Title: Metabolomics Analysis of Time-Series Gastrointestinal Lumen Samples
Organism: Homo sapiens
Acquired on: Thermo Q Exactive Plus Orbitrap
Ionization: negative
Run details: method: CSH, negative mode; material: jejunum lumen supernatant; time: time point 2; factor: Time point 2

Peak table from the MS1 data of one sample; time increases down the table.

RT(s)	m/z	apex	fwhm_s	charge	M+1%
660	240.1047	5.5e4	4	-	-
660	348.9649	3.2e5	18	-	-
660	379.2673	2.5e5	9	1	24
660	522.9998	2.2e5	4	-	-
660	384.9704	2.1e5	5	-	-
660	482.9847	1.9e5	2	-	-
660	330.9628	1.6e5	6	-	-
660	705.5515	1.6e5	3	-	-
660	448.9953	1.5e5	4	-	-
660	158.9701	7.1e4	3	-	-
660	300.0084	7.1e4	6	-	-
660	172.0965	7.0e4	3	-	-
660	209.0657	6.3e4	6	-	-
660	350.9621	6.0e4	7	-	-
661	550.9715	7.9e4	7	-	-
661	455.2489	7.8e4	15	-	-
661	127.0361	7.6e4	11	-	-
661	256.9561	7.4e4	7	-	-
661	308.9510	6.0e4	7	-	-
661	469.2101	5.9e4	2	-	-
662	126.9972	1.1e5	9	-	-
662	272.0952	1.4e5	8	-	-
662	245.0670	1.3e5	4	-	-
662	294.1788	8.2e4	8	-	-
662	374.9418	8.0e4	6	-	-
662	185.0458	7.0e4	4	-	-
662	166.9924	6.4e4	5	-	-
662	456.0158	6.1e4	4	-	-
662	316.9834	2.8e5	28	-	-
662	118.9680	2.0e5	7	-	-
662	394.2868	1.8e5	2	-	-
662	213.1358	1.7e5	11	-	-
662	480.9886	8.1e4	41	-	-
663	213.0891	1.7e5	12	-	-
663	300.1254	1.4e5	4	-	-
663	404.9505	8.1e4	15	-	-
663	297.1522	6.9e4	6	-	-
663	210.9307	8.1e4	13	-	-
663	220.0190	7.1e4	7	-	-
663	214.1275	5.5e4	4	-	-
